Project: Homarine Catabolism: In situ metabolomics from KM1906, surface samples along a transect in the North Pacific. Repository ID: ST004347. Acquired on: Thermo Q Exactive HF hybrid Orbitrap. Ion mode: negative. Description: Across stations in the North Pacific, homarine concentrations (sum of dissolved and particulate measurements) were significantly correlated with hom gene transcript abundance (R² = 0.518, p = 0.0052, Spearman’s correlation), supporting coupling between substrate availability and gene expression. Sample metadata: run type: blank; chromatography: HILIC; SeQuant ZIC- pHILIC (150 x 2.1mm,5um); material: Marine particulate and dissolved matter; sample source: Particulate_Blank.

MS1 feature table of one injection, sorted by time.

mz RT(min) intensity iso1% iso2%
94.931 6.02 7.3e4 - -
257.925 6.02 6.3e4 - -
411.090 6.02 5.3e4 - -
107.035 6.03 3.0e5 - -
91.029 6.03 2.3e5 - -
258.921 6.03 2.2e5 - -
78.966 6.03 2.2e5 - -
82.040 6.03 1.3e5 - -
71.013 6.03 7.1e4 - -
72.992 6.03 6.9e4 - -
95.028 6.03 6.0e4 - -
84.008 6.05 1.2e5 - -
227.063 6.05 1.1e5 - -
283.630 6.05 6.1e4 - -
358.881 6.05 5.4e4 - -
114.935 6.06 2.3e5 - -
115.003 6.08 7.2e4 - -
185.154 6.08 6.1e4 - -
74.993 6.09 3.0e5 - -
248.080 6.09 1.2e5 - -
312.173 6.09 6.1e4 - -
135.035 6.11 8.3e4 - -
129.055 6.11 7.5e4 - -
157.086 6.11 5.1e4 - -
285.271 6.12 5.3e4 - -
86.024 6.14 9.1e4 - -
146.024 6.14 8.7e4 - -
188.093 6.16 8.9e4 - -
61.036 6.16 6.3e4 - -
414.876 6.16 4.9e4 - -
95.984 6.16 4.5e4 - -
99.019 6.19 4.6e4 - -
474.286 6.20 6.7e4 - -
211.786 6.20 6.7e4 - -
269.249 6.22 9.3e4 - -
215.083 6.22 7.7e4 - -
91.980 6.22 3.9e4 - -
311.902 6.23 5.8e4 - -
114.019 6.23 5.2e4 - -
132.056 6.25 2.7e5 - -
105.045 6.25 1.2e5 - -
238.128 6.25 1.1e5 - -
121.051 6.25 1.1e5 - -
68.013 6.25 8.8e4 - -
163.062 6.25 8.7e4 - -
227.064 6.25 8.4e4 - -
82.029 6.25 8.4e4 - -
65.997 6.25 8.2e4 - -
312.172 6.25 7.3e4 - -
95.024 6.25 5.8e4 - -
298.914 6.25 4.8e4 - -
174.962 6.26 4.9e4 - -
292.892 6.28 2.4e5 - -
212.234 6.28 1.9e5 - -
201.113 6.28 8.8e4 - -
265.148 6.28 8.2e4 - -
411.090 6.28 7.2e4 - -
95.028 6.28 6.0e4 - -
61.017 6.29 2.5e5 - -
212.240 6.29 1.3e5 - -
370.869 6.29 6.2e4 - -
164.035 6.29 5.9e4 - -
364.890 6.31 5.5e4 - -
210.932 6.32 2.0e5 - -
194.939 6.36 1.6e5 - -
146.097 6.36 5.0e4 - -
141.000 6.37 2.3e5 - -
146.024 6.37 6.8e4 - -
253.217 6.37 6.0e4 - -
157.086 6.39 5.4e4 - -
337.331 6.40 5.9e4 - -
248.080 6.42 8.3e4 - -
241.218 6.42 8.0e4 - -
276.932 6.42 6.6e4 - -
63.961 6.42 6.2e4 - -
227.062 6.42 6.0e4 - -
78.973 6.43 5.9e4 - -
109.040 6.45 2.4e5 - -
82.040 6.45 1.3e5 - -
82.029 6.45 1.2e5 - -
111.019 6.45 6.4e4 - -
283.630 6.45 6.1e4 - -
121.075 6.45 6.0e4 - -
288.909 6.46 1.3e5 - -
61.017 6.48 3.1e5 - -
215.092 6.48 9.3e4 - -
95.028 6.48 7.2e4 - -
209.934 6.48 6.1e4 - -
143.071 6.48 5.6e4 - -
112.984 6.48 5.1e4 - -
293.892 6.49 6.3e4 - -
196.903 6.49 5.6e4 - -
474.286 6.51 6.1e4 - -
370.869 6.51 5.8e4 - -
286.912 6.52 2.6e5 - -
192.911 6.52 6.3e4 - -
172.007 6.52 4.9e4 - -
265.158 6.54 7.7e4 - -
119.034 6.56 7.1e4 - -
109.941 6.56 6.2e4 - -
311.902 6.56 6.0e4 - -
136.936 6.56 4.8e4 - -
234.921 6.57 7.8e4 - -
560.876 6.57 7.2e4 - -
313.931 6.59 2.6e5 - -
174.962 6.59 5.8e4 - -
96.969 6.59 5.4e4 - -
65.997 6.60 1.1e5 - -
65.013 6.60 8.5e4 - -
159.066 6.60 4.8e4 - -
233.924 6.62 9.6e4 - -
215.083 6.63 6.5e4 - -
310.902 6.65 2.8e5 - -
155.946 6.65 1.3e5 - -
93.017 6.65 6.6e4 - -
117.928 6.66 1.2e5 - -
88.003 6.66 4.5e4 - -
61.001 6.69 2.0e5 - -
134.972 6.69 1.1e5 - -
474.286 6.69 5.9e4 - -
61.036 6.69 5.1e4 - -
227.057 6.71 1.5e5 - -
212.132 6.71 9.9e4 - -
72.992 6.74 7.8e4 - -
124.990 6.77 1.2e5 - -
117.018 6.77 7.6e4 - -
136.936 6.77 6.7e4 - -
139.937 6.77 4.5e4 - -
170.996 6.79 1.1e5 - -
170.082 6.79 4.5e4 - -
95.028 6.80 7.1e4 - -
326.188 6.80 7.0e4 - -
192.911 6.82 6.8e4 - -
61.027 6.82 5.3e4 - -
87.008 6.82 5.3e4 - -
195.906 6.83 1.6e5 - -
156.943 6.83 1.2e5 - -
212.240 6.83 1.1e5 - -
474.286 6.85 5.2e4 - -
61.017 6.86 3.1e5 - -
61.017 6.89 1.9e5 - -
93.044 6.89 1.3e5 - -
212.937 6.89 7.8e4 - -
158.126 6.89 5.1e4 - -
145.051 6.91 2.4e5 - -
105.045 6.91 1.8e5 - -
68.013 6.91 1.6e5 - -
65.997 6.91 1.6e5 - -
134.035 6.91 1.5e5 - -
136.051 6.91 1.5e5 - -
148.051 6.91 1.5e5 - -
121.051 6.91 1.2e5 - -
110.035 6.91 1.2e5 - -
150.066 6.91 1.1e5 - -
111.055 6.91 1.1e5 - -
81.045 6.91 1.0e5 - -
159.066 6.91 9.9e4 - -
95.024 6.91 9.1e4 - -
265.148 6.91 5.1e4 - -
174.954 6.92 2.5e5 - -
103.039 6.92 1.4e5 - -
171.067 6.92 9.8e4 - -
123.901 6.92 7.9e4 - -
114.019 6.92 7.2e4 - -
180.958 6.92 5.3e4 - -
170.027 6.92 4.6e4 - -
151.062 6.94 2.2e5 - -
201.113 6.94 7.5e4 - -
209.934 6.94 4.6e4 - -
65.013 6.95 1.3e5 - -
84.008 6.95 1.1e5 - -
138.066 6.95 9.1e4 - -
122.034 6.95 6.5e4 - -
100.039 6.95 6.0e4 - -
61.998 6.97 1.7e5 - -
221.154 6.97 8.6e4 - -
164.035 6.97 8.4e4 - -
146.024 6.97 7.2e4 - -
269.249 6.97 5.6e4 - -
96.008 6.98 9.3e4 - -
96.969 6.98 6.6e4 - -
93.017 6.98 6.4e4 - -
141.000 7.00 2.6e5 - -
122.967 7.00 6.5e4 - -
63.961 7.00 6.1e4 - -
82.040 7.01 2.1e5 - -
115.033 7.01 1.6e5 - -
120.056 7.01 1.5e5 - -
86.024 7.01 1.5e5 - -
82.029 7.01 1.4e5 - -
174.961 7.01 5.7e4 - -
111.019 7.03 7.1e4 - -
88.039 7.03 5.0e4 - -
142.916 7.04 1.5e5 - -
212.017 7.06 1.2e5 - -
94.962 7.06 3.9e4 - -
124.032 7.07 4.6e4 - -
337.331 7.09 4.9e4 - -
116.949 7.10 5.2e4 - -
82.960 7.10 4.3e4 - -
131.083 7.12 3.1e5 - -
212.235 7.12 2.1e5 - -
95.028 7.12 5.6e4 - -
123.055 7.13 1.2e5 - -
560.876 7.13 9.7e4 - -
112.998 7.13 5.0e4 - -
471.943 7.15 2.6e5 - -
107.035 7.15 2.5e5 - -
78.966 7.15 2.3e5 - -
91.029 7.15 2.0e5 - -
136.051 7.15 6.4e4 - -
163.061 7.15 5.3e4 - -
109.941 7.15 5.3e4 - -
227.050 7.16 1.1e5 - -
164.035 7.16 6.2e4 - -
212.017 7.18 1.1e5 - -
136.957 7.18 5.0e4 - -
71.013 7.19 6.0e4 - -
129.055 7.19 5.8e4 - -
171.102 7.19 5.4e4 - -
146.024 7.22 6.8e4 - -
82.040 7.24 1.9e5 - -
65.013 7.24 9.5e4 - -
61.027 7.27 6.7e4 - -
300.980 7.30 1.8e5 - -
117.018 7.31 6.7e4 - -
227.050 7.33 1.0e5 - -
297.153 7.33 7.0e4 - -
91.029 7.34 2.4e5 - -
65.013 7.34 2.0e5 - -
92.024 7.34 1.6e5 - -
145.051 7.34 1.5e5 - -
123.055 7.34 1.3e5 - -
65.997 7.34 1.1e5 - -
303.887 7.34 1.0e5 - -
221.154 7.36 6.7e4 - -
201.113 7.37 6.9e4 - -
178.996 7.40 8.1e4 - -
134.972 7.40 5.4e4 - -
220.894 7.43 7.2e4 - -
306.678 7.45 2.4e5 - -
122.084 7.45 1.2e5 - -
358.874 7.45 1.1e5 - -
174.906 7.45 1.0e5 - -
168.050 7.46 1.2e5 - -
130.040 7.46 9.2e4 - -
80.954 7.46 6.8e4 - -
256.879 7.48 2.2e5 - -
198.954 7.48 6.5e4 - -
160.842 7.49 1.3e5 - -
167.851 7.49 1.1e5 - -
356.858 7.49 5.8e4 - -
206.101 7.49 4.9e4 - -
184.085 7.51 1.5e5 - -
356.876 7.51 1.1e5 - -
176.904 7.51 9.6e4 - -
376.866 7.51 7.2e4 - -
215.083 7.51 6.2e4 - -
358.856 7.51 6.0e4 - -
124.026 7.51 4.5e4 - -
114.935 7.52 1.6e5 - -
218.896 7.52 1.4e5 - -
303.682 7.54 1.8e5 - -
300.685 7.55 9.6e4 - -
297.153 7.55 6.0e4 - -
158.844 7.55 5.8e4 - -
156.943 7.57 7.6e4 - -
132.056 7.58 2.7e5 - -
211.912 7.58 2.6e5 - -
92.024 7.58 2.4e5 - -
145.051 7.58 2.2e5 - -
82.029 7.58 1.8e5 - -
134.035 7.58 1.7e5 - -
68.013 7.58 1.6e5 - -
123.055 7.58 1.5e5 - -
65.997 7.58 1.4e5 - -
148.051 7.58 1.2e5 - -
227.045 7.58 1.2e5 - -
107.024 7.58 1.1e5 - -
188.093 7.58 9.9e4 - -
96.008 7.58 9.7e4 - -
312.851 7.58 9.5e4 - -
121.051 7.58 9.4e4 - -
181.842 7.58 7.6e4 - -
162.840 7.58 6.9e4 - -
283.630 7.58 4.9e4 - -
111.019 7.58 4.8e4 - -
308.676 7.60 1.5e5 - -
61.115 7.60 1.4e5 - -
61.027 7.60 7.1e4 - -
101.023 7.60 5.9e4 - -
331.861 7.62 2.2e5 - -
61.998 7.62 1.9e5 - -
194.939 7.62 5.4e4 - -
301.889 7.63 1.1e5 - -
206.101 7.63 1.0e5 - -
258.921 7.63 6.2e4 - -
61.001 7.65 2.1e5 - -
301.683 7.65 1.3e5 - -
305.680 7.65 1.1e5 - -
169.849 7.66 1.3e5 - -
164.035 7.66 5.9e4 - -
302.683 7.68 2.5e5 - -
75.008 7.69 3.1e5 - -
96.984 7.69 2.6e5 - -
216.898 7.69 8.5e4 - -
117.018 7.69 7.9e4 - -
93.044 7.71 1.2e5 - -
134.972 7.71 7.2e4 - -
116.949 7.71 5.7e4 - -
114.935 7.72 1.2e5 - -
65.013 7.72 6.0e4 - -
221.154 7.72 5.9e4 - -
410.837 7.74 2.0e5 - -
227.041 7.74 1.2e5 - -
339.200 7.75 5.2e4 - -
137.035 7.75 3.8e4 - -
61.001 7.78 1.7e5 - -
129.055 7.78 6.9e4 - -
72.992 7.78 5.9e4 - -
334.857 7.80 1.3e5 - -
61.036 7.80 6.5e4 - -
159.066 7.80 4.7e4 - -
102.055 7.81 1.9e5 - -
88.003 7.81 5.4e4 - -
61.037 7.83 5.4e4 - -
71.013 7.83 5.3e4 - -
297.153 7.83 5.2e4 - -
339.905 7.86 9.2e4 - -
152.970 7.86 8.9e4 - -
314.849 7.86 8.4e4 - -
150.937 7.86 7.3e4 - -
560.876 7.86 6.5e4 - -
194.939 7.88 1.1e5 - -
198.954 7.88 6.1e4 - -
101.023 7.89 8.7e4 - -
135.035 7.89 7.4e4 - -
219.175 7.89 7.1e4 - -
408.839 7.91 2.1e5 - -
114.935 7.91 1.3e5 - -
180.958 7.91 8.9e4 - -
212.132 7.92 1.3e5 - -
116.949 7.92 8.8e4 - -
100.985 7.94 2.0e5 - -
80.011 7.94 1.1e5 - -
227.058 7.94 1.1e5 - -
136.957 7.94 7.5e4 - -
301.889 7.94 6.7e4 - -
134.972 7.94 5.7e4 - -
134.981 7.94 5.1e4 - -
212.018 7.96 1.1e5 - -
339.905 7.96 6.1e4 - -
146.024 7.96 6.0e4 - -
211.062 7.97 5.4e4 - -
165.019 7.99 1.5e5 - -
112.998 7.99 7.2e4 - -
143.070 7.99 4.3e4 - -
91.029 8.00 3.1e5 - -
131.035 8.00 2.9e5 - -
130.040 8.00 2.7e5 - -
157.051 8.00 2.4e5 - -
105.045 8.00 2.0e5 - -
118.040 8.00 1.9e5 - -
171.067 8.00 1.8e5 - -
82.040 8.00 1.8e5 - -
92.024 8.00 1.7e5 - -
123.055 8.00 1.7e5 - -
159.067 8.00 1.7e5 - -
134.035 8.00 1.6e5 - -
68.013 8.00 1.5e5 - -
121.051 8.00 1.5e5 - -
136.051 8.00 1.5e5 - -
211.278 8.00 1.3e5 - -
186.078 8.00 1.1e5 - -
94.931 8.00 9.6e4 - -
188.093 8.00 7.8e4 - -
95.024 8.00 7.1e4 - -
268.072 8.00 6.7e4 - -
172.007 8.00 4.2e4 - -
212.235 8.02 2.4e5 - -
174.954 8.02 1.8e5 - -
82.029 8.02 1.7e5 - -
148.051 8.02 1.4e5 - -
157.011 8.02 1.2e5 - -
65.997 8.02 1.2e5 - -
227.039 8.02 1.2e5 - -
81.045 8.02 1.0e5 - -
99.019 8.02 5.9e4 - -
65.013 8.03 1.5e5 - -
258.733 8.03 9.6e4 - -
148.961 8.03 8.4e4 - -
135.960 8.03 5.9e4 - -
195.906 8.05 1.6e5 - -
212.937 8.05 8.6e4 - -
560.876 8.05 6.6e4 - -
95.028 8.05 6.1e4 - -
173.957 8.06 2.3e5 - -
292.892 8.06 1.4e5 - -
98.024 8.06 1.3e5 - -
155.946 8.06 1.1e5 - -
